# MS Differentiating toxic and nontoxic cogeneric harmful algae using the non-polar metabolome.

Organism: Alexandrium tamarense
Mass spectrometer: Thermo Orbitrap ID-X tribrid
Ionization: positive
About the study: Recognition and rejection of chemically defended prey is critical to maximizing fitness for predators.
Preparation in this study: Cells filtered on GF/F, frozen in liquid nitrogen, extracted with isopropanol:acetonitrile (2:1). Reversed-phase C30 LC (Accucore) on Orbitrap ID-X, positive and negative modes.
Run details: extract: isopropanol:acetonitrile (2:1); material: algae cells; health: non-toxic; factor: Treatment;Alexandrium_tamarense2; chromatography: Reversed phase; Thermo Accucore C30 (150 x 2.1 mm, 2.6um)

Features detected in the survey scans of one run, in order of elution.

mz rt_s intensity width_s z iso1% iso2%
563.486 317 1.5e6 5 1 20 -
799.605 317 1.4e6 5 1 56 -
874.677 317 1.3e6 4 1 56 15
792.575 317 4.2e6 5 1 43 -
624.556 317 2.5e6 4 1 41 -
1500.029 317 1.4e6 4 1 115 67
916.666 317 1.1e6 7 - - -
898.656 317 1.0e6 4 1 63 -
914.687 317 7.8e5 4 1 48 -
893.524 317 7.6e5 6 - - -
652.532 317 7.0e5 5 1 52 -
912.539 318 2.8e6 5 - - -
1482.019 318 7.2e5 3 1 108 52
926.687 318 6.0e5 13 - - -
659.572 318 2.5e6 6 1 56 15
532.440 319 2.4e6 5 1 32 -
1522.011 319 1.8e6 4 1 99 66
515.413 319 8.8e5 6 1 45 -
982.627 319 7.1e5 4 1 70 -
1545.088 319 7.0e5 4 1 117 56
1010.658 319 4.0e6 4 1 68 22
931.520 319 2.6e6 4 1 76 22
639.496 319 2.5e6 4 1 45 11
1088.834 319 2.0e6 4 1 73 27
1229.987 319 1.4e6 4 1 90 42
954.596 319 1.1e6 4 1 69 25
913.542 319 1.1e6 5 1 24 -
1818.067 319 1.1e6 4 1 139 -
617.514 319 9.4e5 4 1 40 -
894.528 319 6.5e5 6 1 48 -
599.504 319 6.2e5 4 1 59 -
560.471 320 1.4e6 4 1 35 -
662.572 320 8.8e5 4 1 44 -
704.630 320 6.8e5 6 1 48 -
746.677 320 5.9e5 5 1 38 -
788.619 321 8.7e5 3 1 61 -
1253.987 321 5.9e5 3 1 112 63
590.514 322 2.5e6 4 1 41 -
765.543 322 7.2e5 3 1 44 -
952.724 322 7.2e5 4 1 49 -
632.561 322 1.6e6 4 1 42 -
951.690 322 1.4e6 19 1 12 19
613.624 322 1.3e6 4 1 41 -
564.535 322 1.2e6 4 1 32 -
1280.003 322 7.4e5 3 1 83 50
289.216 323 4.2e6 5 1 19 -
562.483 323 2.6e6 6 - - -
719.593 323 1.7e6 6 1 46 -
918.682 323 1.3e6 15 1 88 -
257.190 323 7.5e5 4 - - -
627.640 323 6.0e5 5 1 48 -
685.551 323 1.4e6 2 1 46 -
735.661 323 1.3e6 4 - - -
944.719 323 9.1e5 5 1 59 -
948.671 324 1.8e6 12 1 89 -
924.692 324 1.7e6 6 1 66 -
942.682 324 9.4e5 10 1 81 -
731.484 324 6.5e5 6 1 35 -
702.547 324 9.1e5 6 1 32 -
728.619 324 6.2e5 5 1 43 -
907.522 325 2.2e6 4 - - -
962.708 325 1.8e6 5 1 59 -
924.525 325 1.6e6 4 - - -
860.661 325 1.5e6 4 1 62 13
1566.039 325 1.1e6 4 1 120 85
173.449 325 8.8e5 7 - - -
736.665 325 7.0e5 5 1 29 -
1013.640 325 6.0e5 5 - - -
632.525 326 3.1e6 6 1 36 9
679.470 326 1.5e6 6 1 60 15
866.651 326 1.4e6 9 1 63 -
385.274 326 1.2e6 9 - - -
968.697 326 2.8e6 9 - - -
1325.063 326 2.0e6 4 - - -
992.697 326 1.7e6 9 1 77 -
928.533 326 1.6e6 6 - - -
173.448 326 7.8e5 7 - - -
779.565 327 1.3e6 5 1 65 14
996.582 327 9.3e5 7 1 98 84
1012.637 327 8.6e5 4 - - -
868.535 327 6.7e5 4 1 46 -
1026.653 327 6.1e5 4 1 84 -
782.593 327 2.1e6 5 1 43 12
936.693 327 1.3e6 6 1 80 -
311.237 327 1.1e6 8 - - -
848.640 327 7.0e5 7 1 56 -
1330.018 328 4.3e6 5 1 98 44
339.289 328 4.1e6 4 1 20 -
649.519 328 2.7e6 4 1 44 11
1326.066 328 1.9e6 4 1 53 21
764.640 328 1.4e6 4 1 45 -
900.671 328 1.2e6 9 1 54 -
923.553 328 1.1e6 5 1 82 -
693.614 328 9.9e5 5 1 42 -
996.729 328 6.6e5 10 - - -
969.701 328 1.8e6 10 1 36 -
944.697 328 1.3e6 7 1 68 -
1351.078 328 1.2e6 3 1 132 60
902.687 328 8.2e5 10 1 74 -
758.593 328 6.4e5 8 1 48 -
